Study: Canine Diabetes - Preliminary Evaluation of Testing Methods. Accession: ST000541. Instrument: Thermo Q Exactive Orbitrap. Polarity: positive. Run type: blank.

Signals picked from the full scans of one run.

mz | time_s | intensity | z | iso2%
91.008 | 911 | 3.4e5 | - | -
131.022 | 911 | 1.1e5 | - | -
143.106 | 911 | 1.4e5 | - | -
114.518 | 911 | 8.0e4 | - | -
443.239 | 912 | 5.1e5 | 1 | -
438.284 | 912 | 2.7e5 | 1 | -
279.158 | 912 | 2.4e5 | 1 | -
125.096 | 912 | 5.0e5 | - | -
84.058 | 912 | 1.2e5 | - | -
70.991 | 912 | 1.8e5 | - | -
111.142 | 912 | 1.1e5 | - | -
403.247 | 912 | 1.1e5 | - | -
629.515 | 912 | 7.3e4 | - | -
91.008 | 912 | 3.1e5 | - | -
113.070 | 912 | 2.1e5 | - | -
140.082 | 912 | 1.1e5 | - | -
110.897 | 912 | 1.1e5 | - | -
128.082 | 912 | 8.3e4 | - | -
112.086 | 912 | 7.5e4 | - | -
85.076 | 913 | 4.3e5 | - | -
114.518 | 913 | 1.1e5 | - | -
89.008 | 913 | 4.6e5 | - | -
92.006 | 913 | 1.3e5 | - | -
92.503 | 914 | 3.1e5 | - | -
273.129 | 914 | 6.7e4 | - | -
70.991 | 914 | 1.7e5 | - | -
429.260 | 914 | 4.1e5 | 1 | -
424.305 | 914 | 1.8e5 | 1 | -
438.378 | 914 | 7.8e4 | - | -
89.008 | 915 | 4.2e5 | - | -
91.008 | 915 | 3.6e5 | - | -
84.058 | 915 | 1.0e5 | - | -
81.520 | 915 | 3.9e5 | - | -
85.076 | 916 | 5.0e5 | - | -
89.008 | 916 | 4.6e5 | - | -
70.991 | 916 | 1.6e5 | - | -
112.087 | 916 | 7.1e4 | - | -
110.989 | 916 | 3.0e5 | - | -
102.066 | 916 | 9.9e4 | - | -
131.492 | 916 | 7.3e4 | - | -
103.086 | 916 | 3.8e5 | - | -
113.070 | 916 | 2.5e5 | - | -
126.103 | 916 | 1.3e5 | - | -
140.082 | 916 | 1.2e5 | - | -
128.082 | 916 | 9.0e4 | - | -
98.071 | 916 | 8.0e4 | - | -
115.086 | 916 | 6.9e4 | - | -
89.008 | 917 | 4.9e5 | - | -
356.351 | 917 | 2.9e5 | 1 | -
88.509 | 917 | 8.6e4 | - | -
338.341 | 917 | 1.9e5 | 1 | -
93.503 | 917 | 9.3e4 | - | -
378.333 | 917 | 8.9e4 | - | -
70.991 | 917 | 1.8e5 | - | -
84.058 | 917 | 1.1e5 | - | -
81.520 | 917 | 3.8e5 | - | -
85.076 | 918 | 3.5e5 | - | -
92.006 | 918 | 1.7e5 | - | -
111.142 | 918 | 7.2e4 | - | -
110.897 | 918 | 6.9e4 | - | -
311.255 | 918 | 6.9e4 | - | -
84.057 | 919 | 1.0e5 | - | -
70.991 | 919 | 1.6e5 | - | -
85.076 | 919 | 3.8e5 | - | -
394.352 | 919 | 1.7e5 | 1 | -
399.307 | 920 | 7.0e4 | - | -
103.955 | 920 | 1.3e5 | - | -
356.351 | 922 | 2.3e5 | - | -
378.333 | 922 | 8.0e4 | - | -
92.503 | 922 | 3.2e5 | - | -
103.086 | 922 | 3.1e5 | - | -
102.066 | 922 | 1.1e5 | - | -
87.092 | 922 | 9.5e4 | - | -
70.991 | 922 | 1.8e5 | - | -
128.118 | 922 | 1.6e5 | - | -
126.103 | 922 | 1.5e5 | - | -
84.057 | 923 | 7.8e4 | - | -
352.320 | 923 | 6.8e4 | - | -
207.501 | 923 | 8.2e4 | - | -
228.232 | 923 | 7.1e4 | - | -
91.008 | 923 | 3.6e5 | - | -
111.053 | 923 | 2.6e5 | - | -
128.082 | 923 | 9.2e4 | - | -
101.060 | 923 | 8.1e4 | - | -
89.008 | 923 | 5.4e5 | - | -
92.006 | 923 | 1.2e5 | - | -
140.082 | 923 | 1.0e5 | - | -
113.070 | 924 | 2.1e5 | - | -
102.066 | 924 | 1.1e5 | - | -
111.142 | 924 | 8.9e4 | - | -
103.086 | 924 | 2.8e5 | - | -
101.011 | 924 | 6.9e4 | - | -
138.541 | 924 | 1.1e5 | - | -
114.518 | 925 | 9.3e4 | - | -
350.325 | 925 | 1.6e5 | 1 | -
333.299 | 925 | 6.7e4 | - | -
119.085 | 925 | 8.6e4 | - | -
355.281 | 925 | 1.0e5 | - | -
78.999 | 925 | 1.0e5 | - | -
113.070 | 926 | 2.0e5 | - | -
